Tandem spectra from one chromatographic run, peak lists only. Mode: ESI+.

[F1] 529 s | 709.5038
439.192 11
495.263 53
496.264 25
551.325 46
552.328 15
599.498 39
607.388 70
608.397 30
608.471 9
609.394 9
609.476 9
641.515 100
642.514 38
643.510 14
663.455 55
664.452 8
706.456 9
707.483 8

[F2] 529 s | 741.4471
124.911 4
142.923 5
305.238 3
306.237 1
461.199 38
462.204 11
463.199 1
477.250 1
585.490 1
599.502 3
615.494 7
616.499 1
640.503 2
641.523 1
739.356 1
739.429 1
741.447 100

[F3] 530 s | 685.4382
88.083 3
181.062 2
193.068 2
303.212 2
573.486 3
615.495 99
616.500 46
617.506 7
682.283 2
683.528 2
683.638 4
685.437 100

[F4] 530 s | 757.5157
95.055 3
123.089 3
140.042 3
161.111 4
162.975 5
184.053 17
245.212 3
263.223 11
337.262 7
477.170 3
599.502 100
600.508 38
601.509 9
615.494 3
641.509 3
663.498 11
664.497 4
755.677 3

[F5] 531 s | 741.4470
124.910 6
142.923 7
305.235 3
337.265 1
461.199 47
462.203 14
463.207 2
599.502 3
615.499 4
616.498 2
639.501 1
640.506 1
641.512 2
741.448 100

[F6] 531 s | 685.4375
123.020 2
337.266 2
615.496 100
616.498 35
617.499 5
618.507 3
683.572 2
685.439 80

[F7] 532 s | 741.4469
124.911 7
142.923 6
305.232 2
461.198 46
462.202 10
463.203 2
599.504 2
615.496 1
639.499 2
641.514 1
642.519 1
741.447 100

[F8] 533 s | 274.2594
88.044 10
100.045 3
102.060 4
106.058 10
191.063 3
203.065 3
205.078 6
217.085 3
218.089 3
230.232 6
233.122 3
254.230 5
256.248 20
257.248 3
274.261 100

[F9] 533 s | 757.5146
81.038 3
109.072 3
123.091 3
154.986 2
163.127 2
184.053 10
245.208 4
263.222 13
264.226 5
337.262 8
477.174 2
599.502 100
600.508 40
601.512 7
602.515 2
641.508 4
663.498 10
664.494 4

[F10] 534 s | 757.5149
95.055 6
109.072 4
121.075 3
123.090 4
154.987 3
161.109 4
184.053 12
245.212 7
263.222 11
264.224 4
337.259 6
338.268 3
599.501 100
600.505 48
601.510 10
641.516 4
663.494 8
664.498 3

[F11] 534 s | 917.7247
319.213 7
321.227 2
461.198 2
597.487 2
599.504 2
621.477 2
622.494 2
637.483 9
638.477 6
639.489 2
741.453 5
742.450 3
763.430 5
764.432 2
779.394 1
914.766 2
915.707 1
917.727 100

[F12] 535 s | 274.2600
88.043 13
102.062 4
106.057 11
191.068 5
205.088 3
218.093 5
230.122 5
230.231 4
233.115 4
254.233 10
256.246 14
257.252 4
274.259 100

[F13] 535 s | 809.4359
118.057 2
461.200 17
462.206 3
483.178 5
484.177 3
501.189 4
599.507 3
763.427 100
764.433 44
765.438 13

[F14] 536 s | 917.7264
220.089 1
319.214 6
320.215 2
621.479 1
622.487 2
637.482 9
638.485 4
639.501 2
741.451 4
742.455 2
763.425 3
764.431 3
779.406 1
913.756 2
914.732 2
915.708 1
915.758 1
917.726 100

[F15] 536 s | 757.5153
81.038 4
95.054 3
109.073 3
135.090 3
154.988 4
184.052 10
245.210 6
263.222 11
264.224 3
305.236 3
337.265 9
338.267 3
477.171 3
599.502 100
600.504 45
601.513 9
663.495 8
664.498 3

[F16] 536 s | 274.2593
88.044 7
105.041 4
106.056 7
117.043 3
179.062 3
184.961 4
191.065 7
205.080 3
218.091 5
230.230 4
233.116 5
254.232 6
256.247 19
257.255 3
274.259 100

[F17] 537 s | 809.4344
118.058 3
461.196 18
462.198 3
483.183 5
501.193 4
763.429 100
764.432 50
765.435 11
766.446 2

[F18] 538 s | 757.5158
95.056 4
109.073 3
123.089 3
135.090 3
137.106 3
154.987 5
184.052 17
245.210 4
263.221 13
264.225 3
305.237 3
337.263 7
599.503 100
600.506 45
601.510 11
641.511 3
663.495 8
755.688 3

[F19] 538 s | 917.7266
220.086 1
319.213 8
320.217 2
461.195 1
599.503 2
600.498 1
621.487 2
622.488 1
637.479 10
638.486 4
639.494 2
741.449 6
742.446 1
763.439 2
764.439 2
914.761 1
915.715 1
917.728 100

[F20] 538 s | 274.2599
70.032 3
88.043 9
102.060 8
105.041 5
106.057 6
191.063 3
205.050 3
230.121 4
230.231 5
233.116 4
254.231 7
255.236 3
256.248 30
257.251 4
258.128 3
274.260 100

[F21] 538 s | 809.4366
118.059 3
146.957 2
461.198 14
462.198 5
483.179 6
501.196 5
763.430 100
764.433 44
765.436 10

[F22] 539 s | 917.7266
303.215 1
319.212 8
320.215 1
597.489 1
599.499 2
621.488 3
622.496 1
637.483 10
638.482 4
639.507 1
741.447 4
742.430 1
763.431 3
764.437 1
913.770 1
914.757 1
915.714 1
917.726 100

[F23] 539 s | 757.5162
81.038 3
95.055 3
107.058 3
109.073 3
123.089 4
133.076 3
154.986 3
161.110 2
184.052 15
245.208 2
263.223 11
264.229 3
337.263 9
599.504 100
600.507 52
601.508 11
641.508 2
663.498 5

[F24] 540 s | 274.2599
88.045 8
91.025 6
100.046 5
102.062 3
105.041 4
106.060 9
155.061 6
179.062 5
205.083 3
230.123 5
254.239 5
256.247 24
272.135 3
274.260 100

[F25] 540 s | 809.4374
164.910 3
461.200 15
462.203 4
483.176 3
599.504 6
763.429 100
764.435 46
765.434 12
806.585 3

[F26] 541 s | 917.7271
149.109 1
319.213 9
320.217 1
597.491 1
599.500 2
600.508 1
615.497 1
621.485 4
622.499 1
637.480 11
638.486 4
639.488 1
741.444 4
742.450 1
763.430 3
914.766 1
915.734 1
917.728 100

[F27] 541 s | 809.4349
118.057 3
184.052 3
461.204 12
483.179 7
501.198 3
575.502 2
599.505 3
763.428 100
764.434 44
765.433 12
806.568 2
807.564 2
807.624 2

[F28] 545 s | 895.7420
198.101 4
321.229 12
322.231 3
461.199 3
615.494 5
639.495 6
640.497 4
641.505 3
741.444 5
742.456 4
763.429 30
764.428 12
765.437 3
779.400 3
891.718 7
892.712 17
893.722 17
895.741 100

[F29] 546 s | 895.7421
154.109 3
198.104 4
321.229 10
322.233 3
326.054 3
612.458 3
615.494 4
639.495 6
640.501 2
719.484 3
741.446 6
763.429 40
764.432 15
779.396 3
891.716 7
892.717 18
893.723 14
895.743 100

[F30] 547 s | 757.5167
81.038 3
95.055 5
107.057 2
109.073 4
123.092 3
137.106 2
154.987 3
163.125 3
184.053 18
245.210 3
263.223 12
264.227 2
337.264 7
575.500 3
599.504 100
600.506 46
601.510 12
663.496 3

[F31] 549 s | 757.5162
81.037 3
95.056 5
109.073 3
123.089 5
137.108 3
154.986 5
184.053 31
245.211 4
263.222 15
264.226 2
319.250 3
337.263 10
338.266 3
575.503 6
599.502 100
600.506 44
601.508 10
663.502 2

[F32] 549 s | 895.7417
198.104 14
319.214 4
321.228 13
322.237 4
326.051 5
461.204 4
597.489 4
615.497 7
639.495 8
640.514 3
741.448 7
763.429 50
764.433 17
765.441 4
891.702 7
892.711 24
893.723 14
895.743 100

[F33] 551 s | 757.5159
95.055 4
109.073 3
120.938 9
123.090 4
154.986 3
163.986 21
184.052 42
245.209 4
263.222 11
264.227 3
337.262 9
575.501 19
576.504 5
599.502 100
600.506 39
601.511 8
621.484 18
719.466 9

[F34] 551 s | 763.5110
120.939 34
145.973 4
163.986 100
184.052 6
263.223 6
439.215 11
575.501 24
576.507 12
599.502 42
600.505 16
601.511 4
621.485 82
622.489 32
623.492 9
663.498 5
719.463 42
720.468 17
763.510 27

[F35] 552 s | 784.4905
167.957 8
184.052 41
185.969 5
207.979 26
305.235 14
306.241 3
325.201 7
361.265 15
362.267 4
439.215 7
504.240 8
575.504 6
599.503 6
641.513 39
642.517 16
643.519 5
782.499 4
784.490 100

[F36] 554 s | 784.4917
167.957 6
184.052 35
185.970 4
207.979 22
305.235 11
325.199 8
361.266 9
439.217 10
440.219 3
504.243 11
575.503 5
576.505 3
597.488 3
599.502 4
641.514 28
642.519 11
782.496 3
784.489 100

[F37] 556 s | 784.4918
146.958 3
167.957 6
184.053 100
185.056 7
185.970 4
207.980 21
305.235 9
306.241 3
325.200 6
361.265 8
439.218 8
440.218 3
504.243 8
597.484 4
599.501 5
641.513 22
642.517 11
784.490 87

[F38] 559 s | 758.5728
95.054 2
120.939 9
124.973 2
163.986 27
184.053 100
185.056 6
263.221 5
337.263 3
439.215 2
575.502 23
576.506 10
599.503 30
600.506 12
621.487 21
622.488 6
719.465 11
720.464 3
758.574 7

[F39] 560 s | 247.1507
83.027 5
88.043 3
102.950 3
107.031 11
114.951 3
118.946 8
120.944 5
124.060 100
125.062 7
133.948 3
135.947 9
136.958 5
138.957 3
145.944 5
146.955 5
148.062 33
165.092 9
189.094 9

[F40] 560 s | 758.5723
95.055 2
109.073 3
120.939 9
163.985 17
184.052 100
185.055 7
263.221 5
337.266 3
475.150 4
575.502 29
576.507 13
599.503 26
600.507 9
621.486 12
622.484 3
719.466 7
720.467 3
758.572 6

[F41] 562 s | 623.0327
289.931 7
331.945 9
351.948 5
393.963 18
413.971 8
415.965 12
455.984 17
475.986 16
477.986 32
540.003 84
541.005 10
558.016 24
623.031 100

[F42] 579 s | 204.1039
72.906 5
84.927 19
98.067 18
98.957 12
101.931 6
105.039 7
114.930 20
115.915 10
116.947 65
131.949 7
132.944 100
133.927 10
133.944 6
134.960 8
142.941 27
150.955 27
158.095 32
164.964 6

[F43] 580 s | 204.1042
84.928 24
88.008 9
89.932 5
90.917 6
97.903 5
98.067 7
98.955 10
114.932 17
115.914 6
116.948 53
132.944 100
133.943 7
134.962 19
142.941 23
144.966 6
150.957 24
158.093 25
162.981 4

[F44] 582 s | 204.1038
72.904 9
84.928 17
97.902 8
98.065 21
98.956 13
105.041 5
114.930 20
115.915 8
116.947 53
132.944 100
133.948 10
134.958 15
142.941 20
144.969 6
146.922 7
150.956 21
158.095 46
160.942 6

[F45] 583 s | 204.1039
71.918 8
72.903 8
84.928 18
97.905 7
98.064 13
98.957 8
102.024 6
102.940 6
114.931 19
115.914 8
116.042 5
116.947 63
132.943 100
133.925 6
134.958 12
142.939 15
150.956 32
158.094 22

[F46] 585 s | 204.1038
71.920 13
72.904 17
84.927 17
98.067 59
98.957 16
102.024 8
114.931 33
115.932 10
116.947 63
116.968 8
128.935 8
130.973 8
131.946 10
132.943 100
134.959 11
142.942 20
150.956 27
158.096 49

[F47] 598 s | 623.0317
125.964 4
269.922 5
289.930 6
331.943 10
351.949 8
353.946 4
393.961 22
395.959 4
413.970 16
415.967 12
455.982 16
457.978 6
475.990 17
477.983 39
540.003 88
541.005 11
558.016 28
623.032 100

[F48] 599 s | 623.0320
125.964 4
289.931 8
291.926 5
331.943 7
351.949 9
353.944 4
393.962 19
395.959 4
413.972 12
415.964 12
455.982 19
457.977 6
475.990 20
477.987 36
540.003 93
541.009 9
558.014 28
623.031 100

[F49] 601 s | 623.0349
289.929 4
331.945 7
351.952 7
393.965 13
413.975 8
415.968 9
455.985 14
457.980 5
475.993 15
477.987 27
540.006 78
541.008 8
558.016 25
623.035 100

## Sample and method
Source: Chlorophyllum rachodes
Mass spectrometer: impact HD
Run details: material: mushroom fruiting body tissue; setting: wild collected, mushroom festival, rural; extract: methanol
Study: Mount Pisgah Mushrooms 2019 Samples
Keywords: Mushrooms, Mount Pisgah
